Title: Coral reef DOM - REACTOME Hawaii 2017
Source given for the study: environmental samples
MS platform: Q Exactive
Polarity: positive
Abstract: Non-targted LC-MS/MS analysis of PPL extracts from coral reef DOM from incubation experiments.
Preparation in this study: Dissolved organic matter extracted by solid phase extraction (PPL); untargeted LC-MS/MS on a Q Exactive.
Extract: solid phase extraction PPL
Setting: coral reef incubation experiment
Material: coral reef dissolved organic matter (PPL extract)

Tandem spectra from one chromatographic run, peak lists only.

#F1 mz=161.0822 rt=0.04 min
mzs <- c(161.0825, 120.0558, 93.0448, 121.0636, 96.0445, 119.0605, 134.0714, 95.0605, 111.0555, 79.0293, 108.0557, 92.0496, 107.0602, 136.0510)
intensities <- c(999, 894, 619, 282, 281, 198, 187, 162, 113, 104, 71, 70, 65, 45)

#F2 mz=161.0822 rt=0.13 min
mzs <- c(161.0824, 120.0558, 93.0448, 96.0445, 121.0636, 119.0606, 95.0604, 134.0715, 79.0293, 92.0495, 111.0556, 108.0557, 107.0604, 136.0507)
intensities <- c(999, 873, 592, 249, 244, 223, 184, 174, 96, 95, 92, 75, 66, 56)

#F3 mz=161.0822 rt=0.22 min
mzs <- c(161.0823, 120.0557, 93.0448, 121.0635, 96.0444, 119.0605, 134.0712, 95.0604, 79.0292, 92.0496, 111.0554, 108.0555, 107.0604, 94.0400)
intensities <- c(999, 855, 603, 254, 231, 229, 180, 178, 114, 89, 86, 65, 52, 44)

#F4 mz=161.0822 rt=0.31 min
mzs <- c(161.0824, 120.0557, 93.0448, 121.0636, 96.0444, 119.0605, 95.0604, 134.0714, 111.0554, 79.0293, 92.0495, 107.0605, 108.0556, 136.0504)
intensities <- c(999, 840, 539, 265, 227, 211, 173, 165, 95, 88, 87, 62, 61, 48)

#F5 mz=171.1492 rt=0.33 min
mzs <- c(171.1494, 89.0710, 83.0857, 116.9073, 81.8881)
intensities <- c(999, 667, 106, 18, 17)

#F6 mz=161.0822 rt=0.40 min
mzs <- c(161.0824, 120.0557, 93.0448, 96.0444, 121.0635, 119.0605, 95.0605, 134.0713, 79.0293, 111.0554, 92.0495, 108.0557, 107.0605, 136.0505)
intensities <- c(999, 905, 577, 264, 255, 222, 193, 170, 120, 99, 95, 65, 61, 53)

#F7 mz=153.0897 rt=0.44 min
mzs <- c(110.0714, 126.0425, 111.0795, 94.0526, 153.0901, 83.0603, 82.0528, 124.0870)
intensities <- c(999, 111, 100, 55, 40, 22, 14, 14)

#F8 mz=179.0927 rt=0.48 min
mzs <- c(137.0823, 179.0931, 95.0604, 161.0820, 120.0558)
intensities <- c(999, 230, 202, 46, 20)

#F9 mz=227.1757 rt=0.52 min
mzs <- c(100.1121, 227.1758, 209.1651, 203.9378, 83.0856, 155.9745, 208.9443, 117.1388, 185.9275, 219.8773, 216.2420)
intensities <- c(999, 444, 351, 62, 49, 49, 40, 14, 13, 12, 11)

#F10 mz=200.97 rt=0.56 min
mzs <- c(190.9888, 84.9598, 200.9730, 134.9989, 162.9939, 153.0095, 172.9781, 102.9703, 190.9529, 116.9883, 144.9833, 134.9634, 120.9809, 162.9580)
intensities <- c(999, 372, 255, 241, 225, 104, 103, 67, 35, 31, 27, 25, 23, 19)

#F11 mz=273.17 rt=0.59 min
mzs <- c(90.9767, 273.1671, 204.9572)
intensities <- c(999, 177, 132)

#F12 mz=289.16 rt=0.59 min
mzs <- c(90.9767, 289.1622, 220.9348, 106.9506)
intensities <- c(999, 358, 323, 13)

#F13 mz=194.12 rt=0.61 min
mzs <- c(149.0599, 194.1178, 121.0648, 167.0704, 135.0441, 151.0755, 107.0492, 91.0543, 95.0492, 103.0542, 176.0920)
intensities <- c(999, 842, 763, 174, 67, 54, 47, 26, 23, 15, 10)

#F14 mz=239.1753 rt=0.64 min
mzs <- c(194.1178, 208.1334, 151.0756, 149.0599, 221.1651, 133.0648, 176.1072, 121.0649, 163.0756, 105.0700, 102.0914, 167.0705, 178.1228, 192.0978)
intensities <- c(999, 502, 195, 146, 79, 72, 51, 50, 45, 39, 28, 18, 17, 15)

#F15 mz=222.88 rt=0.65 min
mzs <- c(178.1229, 164.1073, 133.0649, 164.9207, 192.1021, 119.0493, 178.0891, 105.0703, 84.0808, 151.0754, 205.0970, 180.1019, 139.0584, 135.0806)
intensities <- c(999, 222, 212, 110, 89, 71, 43, 29, 29, 28, 27, 20, 17, 17)

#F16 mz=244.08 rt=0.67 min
mzs <- c(198.9578, 216.9686, 170.9629, 244.0788, 200.9735, 100.1121, 90.0465, 226.0703, 199.0712, 121.0842, 120.0808, 125.0947, 209.1650, 107.0493)
intensities <- c(999, 928, 512, 310, 172, 103, 58, 49, 38, 37, 36, 35, 33, 28)

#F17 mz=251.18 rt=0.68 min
mzs <- c(163.0755, 206.1178, 181.0860, 192.1020, 206.1539, 135.0806, 164.1071, 178.0864, 206.0824, 176.1072, 119.0491, 133.0649, 149.0599, 219.1494)
intensities <- c(999, 271, 138, 120, 105, 90, 75, 55, 54, 50, 30, 26, 25, 24)

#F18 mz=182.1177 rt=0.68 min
mzs <- c(164.1070, 119.0492, 137.0598, 91.0542, 182.1176, 121.0648)
intensities <- c(999, 498, 168, 54, 35, 11)

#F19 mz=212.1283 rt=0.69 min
mzs <- c(194.1178, 167.0705, 149.0599, 180.1021, 212.1281, 137.0599, 167.0341, 121.0649, 151.0756, 135.0441, 133.0649, 163.0755, 109.0648, 105.0700)
intensities <- c(999, 739, 491, 250, 246, 202, 199, 151, 139, 108, 60, 57, 36, 32)

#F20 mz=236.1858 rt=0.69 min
mzs <- c(236.1856, 102.0914, 84.0809, 218.1749, 120.1020, 130.1339, 126.0553, 218.1199, 113.1075, 138.0552, 107.0489, 86.0964, 190.1232, 160.1334)
intensities <- c(999, 423, 59, 39, 35, 20, 19, 15, 14, 12, 10, 9, 8, 8)

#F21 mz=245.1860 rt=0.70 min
mzs <- c(245.1862, 100.1121, 209.1651, 227.1757, 117.1387, 83.0857, 210.1492, 111.0441, 186.1000, 182.1542, 101.0596, 230.0900, 139.0865, 123.0915)
intensities <- c(999, 979, 237, 107, 77, 42, 40, 25, 25, 17, 14, 14, 13, 10)

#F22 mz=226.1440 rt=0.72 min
mzs <- c(208.1332, 151.0753, 133.0647, 163.0753, 105.0699, 181.0858, 226.1437, 91.0542, 79.0543, 194.1175, 165.0911, 103.0541)
intensities <- c(999, 427, 282, 182, 111, 45, 44, 28, 19, 17, 15, 12)

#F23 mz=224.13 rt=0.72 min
mzs <- c(179.0704, 84.0809, 102.0914, 179.0349, 224.1280, 206.0813, 215.1413, 192.1018, 133.0649, 151.0755, 137.0600, 105.0702, 91.0542, 206.1175)
intensities <- c(999, 278, 248, 149, 131, 88, 76, 45, 40, 32, 24, 21, 16, 14)

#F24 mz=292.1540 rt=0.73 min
mzs <- c(292.1546, 274.1442, 96.0809, 186.1245, 246.1488, 274.1162, 256.1337, 275.1025, 110.0960, 107.0494, 228.1027, 192.1030, 126.1024, 274.1769)
intensities <- c(999, 102, 28, 22, 17, 12, 8, 8, 7, 6, 6, 6, 5, 5)

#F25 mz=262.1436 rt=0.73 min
mzs <- c(262.1438, 216.9685, 198.9577, 244.1355, 170.9629, 125.0946, 156.1132, 244.1105, 184.0970, 202.1231, 216.1022, 108.0569, 79.0545, 120.0237)
intensities <- c(999, 490, 66, 23, 20, 18, 14, 9, 8, 8, 7, 6, 6, 6)

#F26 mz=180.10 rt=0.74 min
mzs <- c(135.0441, 180.1020, 107.0492, 87.0918, 147.1605, 157.0181, 162.0908, 151.0393, 79.0544, 174.9853, 121.0886, 164.1070, 85.0286)
intensities <- c(999, 651, 134, 46, 45, 35, 25, 23, 18, 18, 17, 15, 13)

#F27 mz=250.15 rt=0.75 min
mzs <- c(144.1133, 127.0866, 107.0492, 233.1279, 99.0916, 125.0947, 150.0912, 205.1341, 222.1616, 232.0978, 116.1185, 232.1448, 87.0916, 226.9212)
intensities <- c(999, 751, 255, 51, 43, 39, 36, 35, 33, 33, 30, 26, 23, 22)

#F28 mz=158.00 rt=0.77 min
mzs <- c(125.0026, 106.9920, 97.0077, 78.9973, 84.9598, 158.0031, 148.0186, 130.0080)
intensities <- c(999, 510, 418, 95, 27, 22, 18, 12)

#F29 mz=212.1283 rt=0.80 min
mzs <- c(194.1178, 149.0599, 167.0707, 151.0756, 121.0649, 189.0011, 212.1310, 167.0338, 163.0747, 133.0651, 85.0286, 127.0391, 105.0701, 181.0865)
intensities <- c(999, 448, 237, 194, 155, 90, 64, 54, 53, 52, 35, 32, 32, 31)

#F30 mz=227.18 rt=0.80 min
mzs <- c(209.1369, 100.1121, 152.0790, 134.0683, 151.0756, 164.0790, 209.1650, 106.0733, 133.0649, 105.0700, 163.0757, 182.0899, 83.0858, 92.0576)
intensities <- c(999, 413, 361, 153, 130, 129, 118, 71, 51, 42, 41, 38, 20, 16)

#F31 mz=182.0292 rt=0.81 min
mzs <- c(159.0134, 164.1072, 130.9820, 116.9663, 144.9977, 119.0494, 156.9979, 137.0597, 80.9452, 154.9821, 131.9534, 175.0083, 107.0491, 144.9614)
intensities <- c(999, 189, 180, 148, 122, 85, 77, 34, 31, 18, 16, 15, 15, 12)

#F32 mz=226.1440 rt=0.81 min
mzs <- c(208.1334, 151.0755, 133.0648, 163.0754, 105.0699, 181.0860, 226.1437, 91.0542, 79.0544, 165.0912)
intensities <- c(999, 459, 188, 157, 91, 51, 41, 27, 17, 15)

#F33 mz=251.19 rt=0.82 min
mzs <- c(170.0812, 163.0756, 117.0910, 188.0917, 128.0706, 192.1021, 206.1178, 111.0442, 126.0551, 206.0827, 135.0803, 178.0865, 107.0490, 145.0974)
intensities <- c(999, 845, 739, 521, 369, 201, 178, 172, 157, 141, 140, 128, 76, 74)

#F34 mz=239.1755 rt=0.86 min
mzs <- c(194.1179, 208.1335, 149.0599, 151.0755, 121.0648, 221.1651, 133.0648, 176.1073, 163.0755, 105.0700, 167.0704, 178.1229, 239.1754, 91.0542)
intensities <- c(999, 387, 171, 141, 58, 56, 51, 37, 33, 29, 23, 14, 12, 12)

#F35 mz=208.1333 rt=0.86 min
mzs <- c(151.0755, 208.1334, 133.0648, 105.0700, 163.0754, 91.0543, 79.0544, 165.0912, 103.0543, 135.0804, 123.0806, 181.0858)
intensities <- c(999, 570, 467, 381, 157, 94, 57, 36, 31, 21, 20, 16)

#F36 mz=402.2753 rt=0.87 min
mzs <- c(312.1591, 357.2178, 239.1069, 314.1746, 267.1017, 164.1071, 194.1178, 251.1065, 223.1119, 221.0967, 294.1494, 296.1641, 211.1120, 253.1220)
intensities <- c(999, 418, 117, 89, 88, 60, 55, 47, 34, 30, 26, 26, 23, 22)

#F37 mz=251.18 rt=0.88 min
mzs <- c(163.0755, 206.1177, 181.0860, 135.0805, 176.1071, 133.0648, 149.0599, 103.0542, 219.1496, 91.0542, 105.0700, 192.1020, 79.0544, 131.0494)
intensities <- c(999, 244, 133, 103, 43, 30, 22, 18, 18, 17, 16, 15, 11, 10)

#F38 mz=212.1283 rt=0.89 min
mzs <- c(194.1175, 149.0597, 121.0647, 167.0703, 212.1280, 151.0753)
intensities <- c(999, 553, 185, 142, 54, 20)

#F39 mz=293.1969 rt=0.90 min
mzs <- c(187.1555, 170.1289, 169.1450, 127.0867, 293.1960, 87.0918, 275.1860, 85.0286, 87.0442, 127.0391, 107.0493, 99.0917, 275.1391, 275.1025)
intensities <- c(999, 668, 639, 520, 403, 225, 170, 80, 78, 73, 61, 52, 51, 50)

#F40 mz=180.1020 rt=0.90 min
mzs <- c(180.1020, 135.0441, 107.0492, 121.0887, 147.1605, 87.0918, 148.0798, 162.0910, 149.0600, 174.9852, 157.0849, 79.0544, 121.0645, 107.0728)
intensities <- c(999, 361, 164, 58, 55, 44, 34, 28, 20, 20, 17, 16, 16, 15)

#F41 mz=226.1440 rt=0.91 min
mzs <- c(208.1332, 151.0753, 133.0647, 163.0753, 105.0699, 181.0859, 226.1436, 91.0542, 79.0544, 165.0910, 103.0541)
intensities <- c(999, 476, 235, 178, 111, 48, 46, 27, 20, 16, 11)

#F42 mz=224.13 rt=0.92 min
mzs <- c(179.0704, 224.1280, 84.0809, 102.0914, 192.1019, 179.0378, 137.0598, 83.0494, 215.1411, 103.0544, 91.0541, 151.0753, 206.0818, 133.0650)
intensities <- c(999, 102, 57, 53, 46, 29, 24, 20, 18, 16, 16, 16, 16, 16)

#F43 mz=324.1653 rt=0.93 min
mzs <- c(306.1541, 130.0864, 87.0442, 85.0287, 274.1280, 131.0703, 98.0599, 146.0811, 181.0497, 127.0390, 129.0548, 88.0758, 167.0336, 113.0598)
intensities <- c(999, 912, 393, 386, 215, 167, 159, 155, 147, 138, 136, 136, 123, 117)

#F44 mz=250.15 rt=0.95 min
mzs <- c(144.1133, 127.0867, 107.0492, 233.1293, 232.1476, 125.0950, 99.0914, 150.0913, 205.1338, 232.0966, 200.0916, 116.1184, 98.0603, 126.0551)
intensities <- c(999, 767, 277, 68, 56, 55, 52, 50, 41, 39, 35, 34, 31, 31)

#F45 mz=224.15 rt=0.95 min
mzs <- c(179.0704, 224.1467, 84.0809, 192.1019, 102.0914, 179.0373, 137.0597, 83.0492, 151.0754, 149.0598, 103.0542, 91.0545, 206.0810, 133.0650)
intensities <- c(999, 106, 56, 51, 50, 35, 22, 18, 17, 17, 15, 13, 13, 12)

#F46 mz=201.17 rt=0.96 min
mzs <- c(184.1446, 183.1605, 170.1070, 141.1023, 140.0945, 201.1714, 113.1074, 154.1340, 139.1107, 169.1210, 87.0918, 186.0452, 139.0869, 168.0354)
intensities <- c(999, 423, 279, 145, 123, 70, 59, 53, 36, 30, 25, 20, 15, 14)

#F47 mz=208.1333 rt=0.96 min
mzs <- c(151.0755, 208.1334, 105.0700, 133.0649, 163.0755, 91.0543, 79.0544, 165.0912, 181.0858, 103.0542, 123.0805, 163.0390, 135.0803, 95.0491)
intensities <- c(999, 604, 324, 308, 128, 80, 51, 40, 26, 24, 23, 17, 15, 11)

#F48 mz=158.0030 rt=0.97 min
mzs <- c(125.0026, 106.9920, 97.0077, 78.9972, 158.0030, 148.0187, 112.0758, 140.0712)
intensities <- c(999, 487, 410, 99, 19, 14, 12, 10)

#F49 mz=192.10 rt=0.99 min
mzs <- c(192.1015, 119.9937, 119.0493, 165.0549, 184.9563, 166.9457, 149.0597, 147.0439, 88.0214, 101.0597, 99.0441, 170.1065, 174.1276, 91.0546)
intensities <- c(999, 865, 644, 377, 312, 241, 165, 148, 76, 70, 43, 39, 38, 35)

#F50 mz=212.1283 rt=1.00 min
mzs <- c(194.1178, 149.0599, 121.0649, 212.1284, 167.0706, 151.0755, 167.0341, 102.0916, 133.0649, 163.0754)
intensities <- c(999, 514, 155, 113, 109, 46, 24, 14, 14, 13)

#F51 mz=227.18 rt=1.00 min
mzs <- c(209.1368, 152.0789, 151.0755, 164.0789, 134.0682, 100.1121, 106.0732, 133.0648, 182.0895, 105.0700, 163.0753, 227.1760, 92.0575, 91.0542)
intensities <- c(999, 346, 135, 134, 134, 73, 69, 53, 44, 37, 34, 32, 14, 14)

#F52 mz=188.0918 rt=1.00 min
mzs <- c(84.0446, 128.0707, 126.0551, 111.0442, 188.0917, 146.0811, 170.0816, 83.0494, 85.0284, 110.0602, 114.0550, 86.0602, 129.0547, 156.0655)
intensities <- c(999, 889, 648, 498, 408, 359, 335, 242, 214, 201, 171, 137, 104, 99)

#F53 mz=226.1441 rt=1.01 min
mzs <- c(208.1333, 151.0754, 133.0648, 163.0754, 105.0699, 181.0859, 226.1437, 91.0542, 79.0544, 165.0911)
intensities <- c(999, 474, 201, 172, 105, 52, 47, 26, 19, 16)

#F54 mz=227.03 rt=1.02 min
mzs <- c(209.1368, 152.0789, 134.0682, 151.0755, 164.0789, 100.1121, 106.0732, 133.0648, 182.0896, 105.0700, 163.0754, 92.0577, 91.0541)
intensities <- c(999, 349, 135, 133, 126, 87, 61, 52, 39, 38, 32, 12, 12)

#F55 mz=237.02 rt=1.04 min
mzs <- c(192.1019, 227.0349, 229.0141, 146.0602, 149.0601, 164.1072, 213.0186, 219.1134, 230.9938, 119.0492, 237.0194, 107.0493, 192.1384, 190.9845)
intensities <- c(999, 985, 868, 365, 278, 201, 185, 139, 123, 106, 96, 84, 81, 63)

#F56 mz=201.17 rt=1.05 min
mzs <- c(184.1446, 183.1606, 170.1071, 127.0157, 141.1022, 140.0945, 186.0459, 154.1339, 201.1722, 113.1075, 168.0353, 139.1107, 87.0923, 169.1214)
intensities <- c(999, 438, 217, 157, 148, 130, 68, 63, 59, 56, 44, 33, 30, 29)

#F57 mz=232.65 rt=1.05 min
mzs <- c(194.9408, 126.1027, 212.9514, 102.0914, 84.0809, 166.9459, 184.9566, 107.0492, 223.1386, 209.9644, 127.1063, 133.0650, 217.9570, 103.0945)
intensities <- c(999, 834, 552, 282, 277, 206, 156, 155, 69, 58, 42, 40, 32, 25)

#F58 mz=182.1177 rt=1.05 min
mzs <- c(164.1072, 119.0493, 137.0598, 182.1171, 91.0543)
intensities <- c(999, 460, 163, 53, 48)

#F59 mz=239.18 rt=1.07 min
mzs <- c(194.1178, 149.0599, 102.0914, 121.0649, 224.1287, 84.0809, 221.1649, 176.1073, 167.0704, 151.0754, 89.0598, 215.1230, 221.1293, 239.1783)
intensities <- c(999, 192, 107, 70, 52, 52, 27, 22, 21, 21, 13, 12, 10, 10)

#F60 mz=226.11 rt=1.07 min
mzs <- c(208.1333, 151.0754, 133.0648, 163.0754, 105.0699, 181.0860, 208.0979, 91.0542, 165.0911, 181.0501, 79.0543)
intensities <- c(999, 459, 191, 169, 92, 52, 47, 24, 14, 14, 12)

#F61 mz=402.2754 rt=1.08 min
mzs <- c(312.1589, 357.2177, 239.1067, 194.1178, 314.1740, 164.1071, 221.1646, 251.1063, 223.1112, 253.1224, 296.1642, 178.1229, 294.1496, 267.1009)
intensities <- c(999, 396, 131, 100, 83, 80, 65, 61, 44, 40, 37, 36, 34, 30)

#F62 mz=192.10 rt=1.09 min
mzs <- c(119.9937, 192.1017, 119.0492, 165.0549, 88.0217, 149.0597, 147.0438, 166.9456, 91.0541, 184.9557, 99.0440, 174.1269, 174.0914, 123.9647)
intensities <- c(999, 829, 479, 329, 122, 108, 101, 27, 24, 19, 18, 17, 17, 17)

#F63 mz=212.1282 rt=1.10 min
mzs <- c(194.1178, 149.0599, 121.0649, 167.0705, 212.1286, 167.0340, 151.0757)
intensities <- c(999, 497, 155, 106, 70, 27, 20)

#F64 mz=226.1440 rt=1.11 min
mzs <- c(208.1333, 151.0755, 133.0648, 163.0754, 208.1014, 105.0700, 181.0861, 226.1437, 91.0543, 181.0500, 79.0544, 165.0912, 163.0392)
intensities <- c(999, 473, 188, 162, 109, 100, 49, 47, 26, 21, 16, 14, 12)

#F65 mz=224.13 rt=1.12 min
mzs <- c(179.0705, 224.1283, 179.0355, 192.1019, 102.0914, 84.0809, 137.0598, 149.0601, 103.0544, 151.0757, 91.0543, 206.0809, 83.0493, 121.0646)
intensities <- c(999, 114, 83, 49, 24, 23, 21, 17, 14, 13, 13, 13, 11, 10)

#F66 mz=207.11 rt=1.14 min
mzs <- c(101.0710, 107.0492, 207.1123, 189.1014, 85.0763, 79.0546, 179.1171, 139.0022, 162.0913)
intensities <- c(999, 681, 158, 18, 17, 17, 14, 13, 12)

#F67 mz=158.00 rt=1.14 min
mzs <- c(125.0026, 106.9920, 97.0076, 78.9972, 98.0601, 107.0491, 116.0708, 158.0032, 99.0442, 148.0184, 130.0079)
intensities <- c(999, 495, 405, 97, 39, 26, 20, 19, 15, 13, 12)

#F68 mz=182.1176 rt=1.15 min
mzs <- c(164.1072, 119.0493, 137.0598, 91.0543, 182.1176)
intensities <- c(999, 469, 160, 49, 40)

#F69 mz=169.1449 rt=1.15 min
mzs <- c(169.1449, 125.0948, 126.1026, 152.1184, 124.0870, 99.0916, 140.1184, 97.0761)
intensities <- c(999, 178, 120, 37, 28, 9, 7, 5)

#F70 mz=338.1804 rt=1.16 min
mzs <- c(320.1701, 144.1019, 88.0758, 302.1594, 85.0287, 160.0977, 320.1191, 270.1333, 321.1093, 99.0438, 306.1552, 112.0755, 110.0597, 131.0707)
intensities <- c(999, 735, 358, 236, 220, 134, 132, 105, 91, 81, 80, 78, 75, 73)

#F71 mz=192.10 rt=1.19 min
mzs <- c(119.9937, 192.1019, 119.0493, 165.0547, 147.0441, 88.0217, 149.0600, 91.0541, 174.0907, 132.0656, 85.0284)
intensities <- c(999, 735, 457, 369, 133, 101, 72, 37, 11, 11, 11)

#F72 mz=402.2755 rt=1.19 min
mzs <- c(312.1589, 357.2179, 164.1069, 239.1062, 314.1747, 194.1175, 221.1652, 251.1064, 223.1124, 178.1238, 208.1342, 294.1485, 267.1006, 278.1864)
intensities <- c(999, 450, 120, 112, 107, 97, 59, 48, 41, 39, 33, 21, 21, 19)

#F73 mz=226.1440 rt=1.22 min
mzs <- c(208.1334, 151.0755, 133.0649, 163.0755, 105.0700, 226.1435, 181.0864, 91.0542, 79.0544, 103.0541, 149.0597, 165.0914)
intensities <- c(999, 461, 174, 167, 103, 55, 48, 25, 16, 14, 12, 11)

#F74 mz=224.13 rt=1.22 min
mzs <- c(179.0704, 224.1285, 179.0352, 192.1019, 206.0813, 149.0599, 137.0599, 84.0809, 83.0493, 103.0542, 91.0544, 102.0915, 151.0757, 121.0650)
intensities <- c(999, 114, 103, 46, 24, 23, 20, 19, 17, 14, 13, 13, 12, 12)

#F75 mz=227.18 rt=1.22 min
mzs <- c(209.1369, 100.1121, 152.0790, 209.1653, 151.0756, 134.0683, 164.0791, 133.0652, 83.0857, 106.0736, 105.0700, 182.0899, 163.0759, 203.9372)
intensities <- c(999, 791, 330, 259, 147, 138, 119, 58, 43, 38, 35, 34, 33, 13)

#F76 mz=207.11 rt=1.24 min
mzs <- c(101.0711, 107.0492, 207.1126, 139.0030, 143.0334, 79.0546, 179.1172, 129.0183, 157.0133, 189.1028)
intensities <- c(999, 682, 170, 22, 21, 16, 15, 13, 12, 11)

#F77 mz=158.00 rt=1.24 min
mzs <- c(125.0026, 106.9920, 97.0077, 78.9972, 98.0600, 158.0033, 148.0186, 130.0080, 99.0443)
intensities <- c(999, 520, 441, 101, 40, 24, 17, 12, 12)

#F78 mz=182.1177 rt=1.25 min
mzs <- c(164.1071, 119.0492, 137.0598, 91.0542, 182.1176)
intensities <- c(999, 468, 166, 50, 37)

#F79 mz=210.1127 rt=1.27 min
mzs <- c(192.1020, 165.0548, 210.1126, 119.0492, 147.0441, 149.0599, 91.0541)
intensities <- c(999, 817, 185, 84, 74, 27, 11)

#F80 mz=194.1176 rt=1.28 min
mzs <- c(194.1178, 149.0599, 121.0649, 135.0441, 151.0755, 165.0913, 167.0705, 91.0543, 107.0493, 176.1076, 163.0748, 133.0648, 170.9734, 95.0493)
intensities <- c(999, 335, 242, 148, 141, 75, 63, 38, 37, 18, 15, 13, 13, 13)

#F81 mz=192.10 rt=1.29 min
mzs <- c(192.1019, 119.0493, 165.0548, 119.9937, 147.0442, 149.0601, 88.0216, 91.0542, 93.0699, 121.0646, 85.0283, 164.1068, 146.0971, 160.0878)
intensities <- c(999, 612, 502, 317, 171, 101, 41, 30, 22, 13, 11, 11, 10, 10)

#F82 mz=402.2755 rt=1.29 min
mzs <- c(312.1590, 357.2178, 239.1067, 314.1751, 194.1174, 164.1071, 251.1068, 221.1652, 178.1230, 208.1334, 221.0973, 267.1012, 193.1012, 211.1132)
intensities <- c(999, 423, 134, 91, 85, 84, 77, 69, 49, 30, 24, 23, 21, 19)

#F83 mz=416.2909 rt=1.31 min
mzs <- c(326.1750, 281.1172, 371.2332, 296.1644, 294.1485, 278.1860, 208.1332, 253.1223, 251.1066, 339.2072, 164.1073, 326.1422, 194.1181, 221.0964)
intensities <- c(999, 374, 260, 123, 99, 68, 62, 60, 55, 53, 50, 41, 41, 36)

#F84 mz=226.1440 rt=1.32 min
mzs <- c(208.1334, 151.0755, 133.0648, 163.0755, 105.0700, 181.0865, 226.1429, 103.0542, 91.0544, 194.1173, 149.0594, 79.0546, 165.0912, 135.0806)
intensities <- c(999, 496, 182, 174, 101, 89, 85, 25, 22, 20, 17, 13, 13, 11)

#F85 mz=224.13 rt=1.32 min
mzs <- c(179.0704, 224.1280, 179.0351, 192.1021, 206.0813, 149.0598, 137.0601, 103.0543, 84.0809, 83.0495, 91.0542, 102.0915, 121.0651)
intensities <- c(999, 135, 120, 51, 46, 25, 16, 15, 14, 14, 12, 12, 10)

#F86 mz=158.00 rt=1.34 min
mzs <- c(125.0027, 106.9921, 97.0077, 78.9973, 98.0601, 158.0034, 148.0192, 99.0439)
intensities <- c(999, 486, 406, 98, 33, 21, 15, 13)

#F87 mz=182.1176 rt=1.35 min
mzs <- c(164.1071, 119.0492, 137.0598, 91.0542, 182.1176, 107.0491, 121.0647)
intensities <- c(999, 477, 161, 47, 34, 11, 11)

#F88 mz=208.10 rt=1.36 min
mzs <- c(163.0392, 151.0755, 208.0973, 105.0699, 133.0648, 163.0752, 170.1073, 184.9698, 137.0600, 165.0914, 107.0491, 181.0500, 79.0544, 91.0541)
intensities <- c(999, 565, 508, 162, 149, 75, 67, 64, 60, 45, 45, 44, 41, 40)

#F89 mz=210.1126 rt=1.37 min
mzs <- c(192.1021, 165.0548, 210.1126, 147.0442, 119.0493, 149.0598, 179.0699, 91.0544, 104.1180)
intensities <- c(999, 990, 219, 103, 100, 30, 20, 15, 11)

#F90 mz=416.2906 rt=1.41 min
mzs <- c(326.1748, 281.1168, 371.2333, 296.1639, 253.1217, 251.1055, 339.2064, 294.1484, 208.1331, 278.1863, 164.1077, 328.1906, 223.1123, 221.0962)
intensities <- c(999, 326, 243, 96, 72, 62, 51, 50, 46, 34, 33, 33, 24, 23)

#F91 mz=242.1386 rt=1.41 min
mzs <- c(224.1283, 149.0599, 167.0705, 242.1368, 121.0648, 192.1019, 179.0703, 210.1127, 151.0759, 197.0807, 224.0942, 163.0751, 181.0861, 93.0698)
intensities <- c(999, 912, 531, 512, 473, 455, 454, 156, 147, 45, 40, 38, 29, 29)
